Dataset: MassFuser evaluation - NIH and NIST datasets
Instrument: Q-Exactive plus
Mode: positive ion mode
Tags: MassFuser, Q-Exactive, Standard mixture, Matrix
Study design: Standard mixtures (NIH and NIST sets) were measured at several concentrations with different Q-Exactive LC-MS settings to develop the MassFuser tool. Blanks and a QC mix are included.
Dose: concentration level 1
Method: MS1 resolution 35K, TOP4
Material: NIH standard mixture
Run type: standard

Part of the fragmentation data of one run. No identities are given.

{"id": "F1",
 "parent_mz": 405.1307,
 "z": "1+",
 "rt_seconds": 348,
 "ms2": [[405.1310, 1000], [258.0946, 175], [259.1320, 145], [257.0920, 134], [230.1011, 104], [229.0977, 83], [147.0557, 44], [183.0932, 36], [345.2071, 36], [178.0948, 35], [169.0771, 31], [170.0789, 30], [177.0915, 30], [217.0861, 30], [338.1477, 28], [152.0793, 26], [212.0892, 23], [221.0816, 23], [300.1292, 22], [284.1059, 21], [105.0978, 20], [97.0999, 18], [64.8874, 18], [66.0986, 17], [64.9733, 15]]}

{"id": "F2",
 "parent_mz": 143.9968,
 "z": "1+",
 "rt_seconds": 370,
 "ms2": [[84.9598, 1000], [122.0193, 565], [79.0181, 356], [121.9662, 232], [102.9703, 185], [88.0232, 179], [120.9809, 77], [120.0237, 69], [70.0129, 67], [56.9652, 66], [116.9720, 52], [85.0398, 49], [97.0077, 41], [62.9295, 39], [103.9555, 26], [116.0018, 24], [100.1122, 23], [59.0609, 21], [134.0125, 20]]}

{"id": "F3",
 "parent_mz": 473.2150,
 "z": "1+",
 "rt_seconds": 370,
 "ms2": [[473.2150, 1000], [219.0630, 377], [201.0544, 223], [220.0709, 190], [249.0737, 182], [177.0522, 170], [346.1771, 152], [328.1678, 111], [200.0461, 108], [277.1046, 37], [347.1793, 35], [172.0522, 33], [173.0605, 28], [232.0707, 22], [392.0561, 22], [315.0339, 20], [329.1684, 19], [233.0779, 19], [254.1620, 19], [165.0549, 18], [278.9951, 17], [361.0382, 17], [360.9935, 17], [103.9464, 15], [57.0702, 15]]}

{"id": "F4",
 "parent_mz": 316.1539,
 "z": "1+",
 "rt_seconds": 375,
 "ms2": [[197.0445, 1000], [179.0340, 954], [253.0859, 492], [139.0754, 317], [149.0238, 121], [199.0383, 54], [293.0338, 44], [149.0591, 24], [254.0895, 24]]}

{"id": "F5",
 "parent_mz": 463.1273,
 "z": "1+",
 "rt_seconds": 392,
 "ms2": [[219.0654, 1000], [177.0434, 564], [377.0912, 222], [84.9598, 220], [195.0542, 185], [56.9653, 178], [321.0277, 161], [279.0177, 112], [161.0116, 110], [417.1216, 108], [333.0644, 99], [159.0334, 96], [189.0541, 94], [361.0604, 83], [435.1317, 74], [143.0016, 73], [359.0796, 70], [307.0122, 66], [315.0540, 61], [217.0749, 58], [220.0690, 54], [293.0329, 45], [405.0879, 27], [205.0495, 24], [59.0495, 24], [265.0013, 21], [339.0385, 21], [187.0388, 20]]}

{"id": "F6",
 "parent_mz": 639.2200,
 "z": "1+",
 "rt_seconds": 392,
 "ms2": [[401.1574, 1000], [261.0521, 903], [402.1613, 102], [262.0549, 76], [239.0696, 56], [279.0615, 30]]}

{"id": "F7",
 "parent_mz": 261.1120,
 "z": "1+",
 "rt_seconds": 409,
 "ms2": [[261.1114, 1000], [190.0626, 219], [237.9084, 151], [189.0546, 115], [161.0598, 97], [90.9766, 47], [84.9599, 26], [161.0956, 20], [201.1642, 15], [196.0038, 15], [203.0699, 15], [158.0941, 11], [86.0964, 11], [138.9210, 11], [64.0160, 10], [68.0492, 9]]}

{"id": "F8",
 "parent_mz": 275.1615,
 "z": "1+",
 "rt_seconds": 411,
 "ms2": [[275.1618, 1000], [99.9870, 519], [211.9845, 296], [117.9978, 221], [58.9610, 128], [229.9951, 119], [147.0441, 107], [206.9789, 102], [188.9684, 101], [210.9504, 78], [76.9712, 26], [135.0016, 24], [92.9059, 23], [105.0707, 22], [198.9839, 21], [112.8439, 21]]}

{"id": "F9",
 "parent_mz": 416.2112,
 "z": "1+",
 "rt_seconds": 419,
 "ms2": [[393.1951, 1000], [375.1845, 612], [394.1984, 115], [411.2057, 99], [376.1881, 84], [357.1734, 55], [416.2096, 25], [56.9654, 20]]}

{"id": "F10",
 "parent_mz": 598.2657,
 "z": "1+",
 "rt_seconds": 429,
 "ms2": [[264.0753, 1000], [598.2665, 987], [246.0649, 935], [427.1750, 636], [218.0699, 380], [274.0966, 316], [445.1876, 279], [256.0857, 218], [192.0545, 197], [355.1172, 188], [417.1520, 180], [246.1016, 165], [570.2695, 133], [355.1560, 130], [345.1329, 112], [236.0806, 109], [210.0651, 105], [399.1805, 95], [292.1065, 90], [428.1778, 85], [345.1729, 77], [228.0910, 76], [228.0558, 43], [327.1235, 41], [246.0390, 35], [220.0856, 33], [255.0654, 31], [327.1598, 31]]}

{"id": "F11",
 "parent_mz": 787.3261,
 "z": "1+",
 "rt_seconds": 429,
 "ms2": [[425.2263, 1000], [426.2292, 108], [240.1207, 102], [385.0898, 23], [325.1733, 21]]}

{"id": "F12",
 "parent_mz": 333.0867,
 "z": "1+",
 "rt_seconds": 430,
 "ms2": [[273.0710, 1000], [300.0579, 974], [288.0944, 665], [301.0601, 284], [272.0659, 272], [274.0733, 262], [289.0968, 192], [299.0544, 89], [258.0474, 88], [257.0751, 76], [285.0345, 71], [287.0912, 69], [256.0691, 67], [244.0692, 47], [245.0760, 44], [229.0457, 33], [333.0862, 24], [259.0494, 23], [230.0524, 22], [258.0782, 21], [228.0737, 21], [271.0595, 20]]}

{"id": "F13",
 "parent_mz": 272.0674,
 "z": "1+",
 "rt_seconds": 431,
 "ms2": [[272.0677, 1000], [257.0444, 149], [199.0390, 127], [228.0419, 120], [229.0482, 86], [195.1380, 79], [261.0763, 59], [255.1593, 43], [200.0439, 39], [243.0647, 39], [253.0861, 31], [215.0700, 25], [244.0709, 24], [154.9847, 21], [109.1010, 15], [201.0535, 14], [254.0888, 14], [258.0481, 14], [254.2486, 8], [197.0448, 7], [136.9744, 6], [95.0857, 6], [149.1326, 6], [216.0738, 6], [163.0391, 6], [172.1323, 5], [121.1018, 5], [84.9598, 5]]}

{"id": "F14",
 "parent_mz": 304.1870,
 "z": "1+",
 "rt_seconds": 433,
 "ms2": [[253.0859, 1000], [304.1878, 807], [206.1153, 179], [199.0391, 134], [254.0887, 131], [150.0891, 110], [273.0749, 98], [225.0908, 52], [211.0393, 49], [226.8940, 48], [113.0595, 40], [208.8835, 37], [144.0807, 22]]}

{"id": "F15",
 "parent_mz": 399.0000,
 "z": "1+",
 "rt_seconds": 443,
 "ms2": [[339.9904, 1000], [366.9773, 430], [355.0137, 185], [165.0548, 113], [340.9940, 102], [166.0582, 83], [320.0444, 74], [324.9665, 65], [338.9822, 47], [367.9808, 44], [351.9536, 32], [295.9642, 26], [310.9870, 24]]}

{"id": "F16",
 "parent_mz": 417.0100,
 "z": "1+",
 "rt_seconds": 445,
 "ms2": [[339.9903, 1000], [366.9773, 521], [340.9970, 344], [355.0138, 326], [320.0444, 78], [338.9820, 51], [367.9805, 50], [356.0168, 30], [324.9664, 30], [325.9740, 29], [342.0013, 21]]}

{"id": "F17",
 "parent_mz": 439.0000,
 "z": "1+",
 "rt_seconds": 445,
 "ms2": [[438.9960, 1000], [392.9899, 133], [385.0075, 114], [343.9853, 55], [344.9908, 28], [370.9706, 25], [339.9908, 17], [220.0354, 17], [371.9753, 16], [335.0297, 14], [211.1097, 14], [409.1953, 13], [152.9540, 13], [318.9802, 12], [163.8839, 11], [91.9240, 10], [56.0874, 10]]}

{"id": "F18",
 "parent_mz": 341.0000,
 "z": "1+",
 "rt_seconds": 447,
 "ms2": [[340.9978, 1000], [231.1375, 231], [232.1422, 72], [175.0753, 41], [325.9719, 31], [177.1282, 30], [306.0289, 28], [297.9801, 26], [131.0487, 25], [324.9634, 24], [205.7751, 20], [133.9755, 19]]}

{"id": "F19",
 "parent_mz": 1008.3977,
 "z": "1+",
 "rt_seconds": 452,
 "ms2": [[479.1582, 1000], [388.1032, 367], [480.1610, 130], [552.2288, 97], [249.0634, 89], [389.1063, 35], [387.0959, 28]]}

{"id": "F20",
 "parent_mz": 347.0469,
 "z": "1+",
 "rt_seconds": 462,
 "ms2": [[309.0729, 1000], [310.0765, 363], [225.0158, 93], [224.0086, 82], [331.1040, 69], [311.0782, 63], [330.0961, 40], [99.0805, 39], [71.0858, 37], [226.0194, 35], [302.1007, 31], [347.0452, 27]]}

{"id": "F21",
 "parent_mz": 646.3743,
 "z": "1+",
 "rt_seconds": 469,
 "ms2": [[343.1181, 1000], [304.2626, 279], [344.1208, 115], [328.0941, 110], [286.2532, 87], [299.0900, 34], [305.2669, 30], [327.0868, 20]]}

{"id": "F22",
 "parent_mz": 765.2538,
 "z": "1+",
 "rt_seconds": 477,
 "ms2": [[419.1107, 1000], [209.0210, 284], [420.1144, 126], [255.0628, 122], [165.0548, 89], [187.0370, 79], [211.0369, 70], [369.1312, 54]]}

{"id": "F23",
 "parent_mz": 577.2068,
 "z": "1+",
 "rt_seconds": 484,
 "ms2": [[473.1603, 1000], [471.1438, 997], [503.1689, 996], [428.1248, 963], [472.1491, 869], [410.1146, 684], [427.1189, 674], [459.1416, 424], [413.0977, 378], [431.1482, 328], [443.1135, 300], [412.0940, 269], [474.1617, 266], [445.1286, 246], [504.1746, 239], [429.1306, 232], [399.1221, 193], [411.1221, 184], [460.1505, 103], [458.1336, 99], [446.1319, 96], [398.1183, 95], [457.1273, 85], [426.1089, 66], [400.1306, 64], [83.8685, 45]]}

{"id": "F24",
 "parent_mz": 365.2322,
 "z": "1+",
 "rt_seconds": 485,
 "ms2": [[319.2274, 1000], [365.2303, 515], [245.1533, 482], [69.0702, 359], [259.1694, 304], [301.2157, 290], [223.0971, 256], [191.1071, 234], [224.9402, 232], [291.1588, 225], [329.2119, 225], [206.9296, 217], [161.0965, 194], [347.2211, 124], [95.0855, 109], [215.1423, 106], [173.0965, 101], [157.1011, 100], [159.1169, 98], [273.1478, 97], [175.1117, 96], [71.0496, 95], [145.1014, 92], [350.0743, 92], [203.1069, 88], [231.1728, 85], [201.1266, 74], [189.1638, 72]]}

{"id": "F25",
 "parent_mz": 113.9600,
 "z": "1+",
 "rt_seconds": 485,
 "ms2": [[71.0294, 1000], [72.9374, 461], [80.0345, 237], [96.0808, 188], [91.0009, 187], [90.9477, 169], [55.9348, 104], [99.0061, 99], [90.0009, 94], [113.9638, 72], [108.9584, 52], [100.0245, 49], [70.0656, 48], [71.9297, 47], [62.0241, 30], [79.0543, 29], [100.0060, 23]]}

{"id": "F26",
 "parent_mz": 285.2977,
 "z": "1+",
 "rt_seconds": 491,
 "ms2": [[270.0521, 1000], [266.2842, 522], [285.2977, 430], [267.2874, 261], [271.0552, 179], [156.1748, 74], [95.0854, 28], [69.0701, 27]]}

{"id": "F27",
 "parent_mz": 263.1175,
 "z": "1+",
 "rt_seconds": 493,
 "ms2": [[206.0530, 1000], [220.0687, 703], [205.0496, 358], [207.0549, 213], [263.1176, 196], [219.0653, 168], [221.0707, 155], [177.0503, 38]]}

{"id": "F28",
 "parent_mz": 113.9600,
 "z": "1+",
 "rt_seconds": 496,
 "ms2": [[71.0294, 1000], [72.9375, 416], [80.0346, 248], [91.0009, 189], [90.9477, 175], [96.0808, 166], [55.9349, 107], [90.0010, 101], [99.0061, 78], [62.0243, 59], [71.9297, 58], [69.0704, 49], [108.9581, 49], [113.9637, 48], [79.0544, 26], [81.9961, 25], [100.0062, 25], [72.0810, 24], [100.0244, 21]]}

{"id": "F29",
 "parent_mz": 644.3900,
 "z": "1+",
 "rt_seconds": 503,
 "ms2": [[318.2790, 1000], [300.2682, 151], [319.2821, 119]]}

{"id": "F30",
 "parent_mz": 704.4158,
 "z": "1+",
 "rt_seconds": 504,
 "ms2": [[318.2790, 1000], [300.2680, 171], [319.2821, 113]]}
